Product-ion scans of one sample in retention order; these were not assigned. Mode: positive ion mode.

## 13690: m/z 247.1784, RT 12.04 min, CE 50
84.081  100
85.084  72
230.158  6
130.106  4
56.049  4
129.102  3
72.081  3
147.112  3
148.117  3

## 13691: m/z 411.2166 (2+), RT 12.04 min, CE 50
127.086  100
667.352  89
228.432  55
228.399  35
155.082  27
86.060  26
171.077  23
554.311  12
312.169  10
212.139  7
192.729  7
192.757  6

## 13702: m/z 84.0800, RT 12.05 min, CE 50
84.081  100
56.049  18
55.054  2
67.054  1
42.034  1

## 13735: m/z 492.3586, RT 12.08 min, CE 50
70.065  100
84.081  76
83.006  66
72.081  65
81.058  64

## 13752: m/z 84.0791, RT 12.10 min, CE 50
84.081  100
56.049  24
41.038  3
55.054  2
42.034  2

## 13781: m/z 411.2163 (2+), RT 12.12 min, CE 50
228.428  100
127.087  93
667.351  59
180.259  20
442.286  19
599.625  19
428.285  19
98.441  19
704.755  19
95.841  18
143.083  16
428.207  16
120.759  16

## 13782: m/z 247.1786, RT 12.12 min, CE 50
84.081  100
85.084  67
70.065  4
230.158  4
130.106  4
56.049  4
129.102  3
72.081  3
148.116  3
147.113  3

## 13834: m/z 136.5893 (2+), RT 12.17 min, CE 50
70.065  100
175.119  17
60.055  12
228.433  7
228.401  7
116.071  6
91.054  5
158.093  4
136.589  3
130.098  3
126.735  2
71.069  2
149.622  2

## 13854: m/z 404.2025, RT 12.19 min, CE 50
84.081  100
72.081  87
70.065  38
173.129  37
106.074  27

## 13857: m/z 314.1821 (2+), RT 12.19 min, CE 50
228.418  100
70.065  72
139.087  70
86.096  61
402.247  52
209.093  49
197.104  45
84.081  35
167.081  34
95.060  26
439.845  23
172.938  22
600.392  21
99.309  20
93.230  20
113.532  19

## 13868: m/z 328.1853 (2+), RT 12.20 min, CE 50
228.417  100
70.065  81
84.045  40
72.081  28
388.230  18
112.087  15
328.185  12
115.087  11
209.093  11
197.104  11
247.148  9
71.049  9
95.060  9
181.097  8
86.097  8
76.039  7
459.981  7
99.979  7

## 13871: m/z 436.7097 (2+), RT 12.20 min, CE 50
127.087  100
570.302  77
653.334  35
228.413  34
571.303  26
155.082  22
513.277  20
654.343  20
175.119  16
255.144  16
717.345  15
238.119  15
553.280  14
128.090  14
626.312  13
323.647  13
312.168  12
302.648  11

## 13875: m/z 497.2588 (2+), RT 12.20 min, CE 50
228.417  100
127.087  23
228.360  21
171.078  21
196.040  19
191.610  18
124.979  15

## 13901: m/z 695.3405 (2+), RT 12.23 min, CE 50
228.432  100
228.400  63
936.460  51
454.230  44
197.104  44
908.456  40
171.076  37
803.298  35
187.108  34
1203.577  30
344.004  30
919.190  30
299.317  27
349.557  26
144.888  25
986.291  25

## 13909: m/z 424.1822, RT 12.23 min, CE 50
110.071  100
292.177  84
84.081  62
249.136  60
95.117  35
69.972  28
83.060  27
320.894  27

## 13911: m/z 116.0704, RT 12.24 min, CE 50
70.065  100
116.070  24

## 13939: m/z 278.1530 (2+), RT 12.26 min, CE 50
84.081  100
228.417  98
130.086  25
147.113  25
129.102  25
104.053  23
61.011  19
119.709  12
290.786  12
82.200  11
75.442  10
263.488  10
89.505  10

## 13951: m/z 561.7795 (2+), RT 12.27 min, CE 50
228.412  100
669.334  37
187.109  32
353.284  25
240.095  24
454.236  21
567.569  21
500.753  20
185.572  20
261.070  20
1045.132  20
278.002  19
220.659  18
264.382  18

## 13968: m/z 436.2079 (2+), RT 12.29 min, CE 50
570.300  100
228.408  92
127.087  92
653.336  43
155.082  32
238.117  19
416.221  19
255.147  19
129.521  17
181.098  17
110.284  17
207.268  16
370.794  15
205.067  15
211.533  14
285.218  14

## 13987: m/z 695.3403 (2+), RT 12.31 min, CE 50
228.430  100
187.108  81
197.103  54
171.077  50
936.457  48
454.229  46
228.399  42
908.456  36
669.336  31
513.240  27
155.082  25
1175.602  23
300.117  21
268.132  20
584.317  19
214.131  18
165.103  17
591.185  17

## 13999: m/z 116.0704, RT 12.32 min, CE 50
70.065  100
116.071  22

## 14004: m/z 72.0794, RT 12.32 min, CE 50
55.054  100
72.081  98
57.057  15

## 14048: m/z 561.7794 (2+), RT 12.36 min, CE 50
187.108  100
228.426  85
669.332  79
936.454  45
228.400  42
890.774  41
471.270  39
127.087  37
1052.104  36
357.568  34
149.562  33
129.103  32
421.611  31
143.645  30
152.084  30
502.372  30
168.476  29
223.856  29

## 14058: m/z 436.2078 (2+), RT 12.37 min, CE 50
228.403  100
228.436  82
127.087  66
570.301  47
224.559  23
785.649  23
157.954  22
515.855  22
149.649  21

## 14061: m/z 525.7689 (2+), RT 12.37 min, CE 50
228.412  100
127.087  92
896.450  56
230.793  30
694.291  30
676.196  28
228.439  27
143.381  24
158.173  23

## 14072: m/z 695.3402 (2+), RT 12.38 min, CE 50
228.419  100
936.444  63
187.108  60
171.076  55
197.104  52
908.460  32
513.239  27
155.082  25
454.229  23
357.178  19
268.128  18
1175.597  18
1203.603  18
485.246  16
300.119  16
214.130  15
937.456  14
742.089  13

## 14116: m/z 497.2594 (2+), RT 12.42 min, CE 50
228.407  100
127.087  37
244.166  33
171.077  31
525.240  28
497.261  28
163.755  27
155.082  26
398.831  26
706.371  26
251.539  22
475.261  21
228.358  19

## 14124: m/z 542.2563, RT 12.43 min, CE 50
70.065  100
110.072  68
266.164  39
84.081  36
515.851  36
536.774  28
172.901  28

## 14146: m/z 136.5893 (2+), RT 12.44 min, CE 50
70.065  100
175.119  18
60.056  10
116.070  7
130.097  4
71.068  3
228.433  3
158.093  3
228.401  2
136.590  2

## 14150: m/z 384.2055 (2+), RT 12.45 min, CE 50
228.433  100
228.401  75
86.060  58
110.071  44
156.076  34
84.081  27
637.018  16
190.357  14

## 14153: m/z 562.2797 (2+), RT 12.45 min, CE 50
228.432  100
228.399  63
129.103  11
811.397  11
139.699  10
323.463  10
267.180  10
128.613  9

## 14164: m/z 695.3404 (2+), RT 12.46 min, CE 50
228.408  100
187.108  41
197.103  36
454.232  34
171.077  32
228.439  31
936.457  28
584.313  24
214.130  19
300.120  18
669.331  17
909.454  15
258.072  15
520.512  14
879.431  14
170.472  14
807.613  14
381.576  13

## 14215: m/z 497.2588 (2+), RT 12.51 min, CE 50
228.412  100
129.103  27
908.398  26
678.362  23
128.337  21
301.189  21
468.938  21
412.394  19

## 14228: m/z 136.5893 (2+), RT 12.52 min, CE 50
70.065  100
175.119  18
60.056  12
116.070  8
130.097  4
71.068  3
136.589  3
158.092  3
228.417  2

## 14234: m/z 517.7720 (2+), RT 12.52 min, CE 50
566.270  100
517.771  79
763.393  67
228.405  60
112.087  60
706.360  56
127.086  56
791.363  50
268.140  49
244.164  43
129.102  42
308.134  42
147.113  39
283.638  39
396.199  38
639.347  37
122.331  36
358.929  35

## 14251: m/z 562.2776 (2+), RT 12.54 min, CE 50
228.417  100
127.087  42
811.405  26
141.102  25
155.082  20
290.492  19
137.406  19
680.345  19
324.165  17
882.441  17
485.493  16
754.391  16
211.977  15
310.724  14

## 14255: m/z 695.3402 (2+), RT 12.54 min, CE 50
228.408  100
228.439  25
918.269  12
245.328  12
243.986  11

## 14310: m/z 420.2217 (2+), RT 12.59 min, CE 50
228.406  100
228.440  39
609.348  31
637.336  20
543.496  18
89.627  17
143.213  17
285.824  17
332.399  17
162.985  16

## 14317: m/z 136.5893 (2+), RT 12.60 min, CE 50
70.065  100
228.404  16
175.119  13
60.055  11
228.437  9
116.071  8
91.054  7
130.097  4
71.068  3
119.050  2
158.092  2

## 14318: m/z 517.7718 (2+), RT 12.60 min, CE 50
706.367  100
228.428  97
517.772  95
129.102  87
127.087  77
308.135  68
566.268  66
763.386  65
791.388  63
155.081  60
244.166  54
147.113  53
538.271  47
143.081  42
226.155  39
268.138  37
171.076  36
396.200  30

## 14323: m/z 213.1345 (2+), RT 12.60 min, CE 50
110.071  100
86.096  27
70.065  22
83.060  20
175.119  19
93.045  12
288.202  9
60.056  8
111.075  8
228.406  7
116.070  5
69.070  4
158.093  4
72.081  4
228.438  3
112.087  3
156.113  3
56.050  3

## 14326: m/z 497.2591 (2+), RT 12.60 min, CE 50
228.418  100
151.420  6
209.372  4
153.583  4
156.922  4
376.228  4
217.860  4
130.436  4

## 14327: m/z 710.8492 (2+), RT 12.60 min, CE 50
228.408  100
228.439  28
710.851  27
546.994  12
430.975  12
583.610  10
290.624  9

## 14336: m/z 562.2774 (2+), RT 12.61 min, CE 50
228.431  100
228.400  60
811.406  57
127.087  40
155.081  38
882.438  33
754.387  28
171.077  27
141.104  24
143.082  22
444.043  21
151.168  21
403.047  21
123.194  21
712.087  20

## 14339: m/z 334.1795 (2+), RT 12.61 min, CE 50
127.086  100
513.278  80
86.060  45
171.076  30
175.119  29
155.082  26
228.430  26
84.044  23
143.082  23
84.081  23
94.561  20
496.265  19
440.081  17
182.759  17

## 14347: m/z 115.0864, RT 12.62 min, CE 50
70.065  100
115.087  7
97.076  3
69.705  2

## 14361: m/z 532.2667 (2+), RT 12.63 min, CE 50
554.308  100
127.087  73
228.417  73
155.083  63
722.395  61
625.339  53
143.082  47
141.103  41
171.077  40
779.406  39
226.120  34
895.562  34
112.087  32

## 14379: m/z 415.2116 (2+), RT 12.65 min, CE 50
228.426  100
613.343  15
129.102  13
127.086  12
189.087  12
94.506  10
404.439  10
142.602  10
251.952  9
171.078  9

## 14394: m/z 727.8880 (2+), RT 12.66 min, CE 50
727.888  100
228.433  80
228.401  62
842.621  13
171.077  12
1071.270  12
298.277  11
326.842  10
669.236  10

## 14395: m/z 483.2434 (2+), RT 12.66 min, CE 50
228.418  100
653.331  12
724.371  9
674.072  9
525.344  9
228.443  8
127.087  8
618.919  7
283.840  7

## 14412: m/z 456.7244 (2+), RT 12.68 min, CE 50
228.418  100
129.102  32
187.108  29
127.086  17
139.586  12

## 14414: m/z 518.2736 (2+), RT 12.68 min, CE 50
228.428  100
497.265  40
187.107  34
228.398  29
129.102  19
387.217  18
171.076  17
357.177  16
232.348  15
532.314  14
305.269  13

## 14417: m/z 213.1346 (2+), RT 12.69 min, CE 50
110.071  100
86.096  25
175.119  20
83.060  19
70.065  19
288.203  14
93.045  12
60.056  7
116.070  7
158.092  4
69.070  4
213.136  3
156.113  3
72.081  3
130.097  3
112.087  2
121.040  2
56.049  2

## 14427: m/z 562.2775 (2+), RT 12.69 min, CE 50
228.401  100
228.433  87
1008.590  29
755.363  29
211.511  27
208.585  26

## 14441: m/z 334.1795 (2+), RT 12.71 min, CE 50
127.086  100
129.102  76
84.081  68
228.430  65
513.278  62
228.398  34
130.106  29
85.084  27
86.060  22
155.082  19
175.118  18
143.081  15
171.076  14
96.121  10
302.418  10
150.279  10
120.939  10
499.060  10

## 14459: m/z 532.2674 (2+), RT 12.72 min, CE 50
228.410  100
554.306  33
171.077  31
722.394  31
143.082  30
141.102  25
115.087  25
361.701  23
625.345  20
155.082  20
127.086  19
149.807  18
838.263  18
207.550  18
127.050  17
148.293  16
114.196  16
121.959  16

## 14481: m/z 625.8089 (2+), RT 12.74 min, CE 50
228.425  100
603.813  60
738.352  50
155.081  37
244.166  35
1107.134  33
544.136  33
315.309  31
278.386  30
197.638  29

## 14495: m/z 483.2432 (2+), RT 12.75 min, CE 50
228.418  100
127.087  29
724.372  26
653.342  22
263.760  15
256.024  14
155.084  14

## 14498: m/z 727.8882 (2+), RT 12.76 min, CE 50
727.890  100
228.410  96
171.077  22
308.126  17
544.577  16
600.260  15
369.328  15
204.497  14

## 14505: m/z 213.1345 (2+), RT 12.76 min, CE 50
110.071  100
86.096  28
70.065  19
83.060  19
175.119  16
93.045  12
288.203  10
60.056  9
116.070  7
228.406  6
158.092  4
56.049  4
130.097  3
72.081  3
111.074  3
69.070  3
156.113  3
271.176  2

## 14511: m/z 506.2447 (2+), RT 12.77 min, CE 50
228.423  100
134.072  28
180.076  20
293.159  15
632.820  14
127.423  13
450.815  13
335.683  13
398.452  13
426.129  12
125.625  12

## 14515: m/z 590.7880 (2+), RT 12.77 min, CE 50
228.404  100
228.437  52
127.087  18
302.672  12
484.301  12

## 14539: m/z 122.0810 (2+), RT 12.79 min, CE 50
122.081  100
104.071  86
56.049  72
57.033  38
70.065  12
84.081  7
228.410  7
87.044  5
74.060  5
69.033  3
228.440  2

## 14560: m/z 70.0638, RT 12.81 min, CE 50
70.065  100
43.054  1
68.050  1

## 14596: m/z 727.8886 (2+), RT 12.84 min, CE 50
228.418  100
727.890  26
171.076  11
271.198  8
641.827  8
385.319  8
259.962  8
1004.121  6
527.848  6

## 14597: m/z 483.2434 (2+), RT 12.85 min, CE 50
228.432  100
228.400  65
110.071  52
724.365  36
127.086  32
140.223  24
207.695  24
220.588  23
124.879  22
124.356  20
116.326  20

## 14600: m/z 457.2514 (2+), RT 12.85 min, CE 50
228.417  100
457.253  67
569.453  19
628.685  18
629.539  18
401.545  16
123.277  15
281.196  14

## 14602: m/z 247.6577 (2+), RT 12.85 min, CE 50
84.081  100
70.065  54
74.060  41
130.086  36
228.414  36
110.072  33
156.077  19
84.044  18
167.118  17
114.055  15
72.081  14
147.113  14
129.103  14
230.453  11
106.638  11
414.908  11
324.142  10
472.883  10

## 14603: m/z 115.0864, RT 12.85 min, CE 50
70.065  100
115.086  10
97.077  3

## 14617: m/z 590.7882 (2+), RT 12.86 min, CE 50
228.406  100
228.436  33
127.086  33
201.336  19
1124.309  17

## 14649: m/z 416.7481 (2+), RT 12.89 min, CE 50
173.128  100
632.374  69
228.433  66
228.400  53
486.268  42
129.102  39
128.107  25
241.129  23
262.141  22
100.983  19
128.194  19
118.954  19
282.578  19
101.015  18
652.375  18
110.070  18
108.045  17
103.591  17

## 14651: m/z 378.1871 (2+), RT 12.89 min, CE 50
217.119  100
228.408  71
84.081  30
682.291  16
167.783  16
188.896  15
84.389  14
175.681  14
286.255  13
109.167  12
655.160  12
260.852  12
207.310  12

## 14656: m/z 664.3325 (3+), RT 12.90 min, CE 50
228.412  100
649.997  48
228.469  26
649.665  23
228.347  21
1579.922  20
349.351  20
158.706  18
341.032  17

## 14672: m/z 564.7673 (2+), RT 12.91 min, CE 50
228.433  100
228.401  76
187.108  31
127.087  24
218.680  19
499.171  18
143.082  17
798.374  17

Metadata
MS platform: Thermo Orbitrap Exploris 240
Sample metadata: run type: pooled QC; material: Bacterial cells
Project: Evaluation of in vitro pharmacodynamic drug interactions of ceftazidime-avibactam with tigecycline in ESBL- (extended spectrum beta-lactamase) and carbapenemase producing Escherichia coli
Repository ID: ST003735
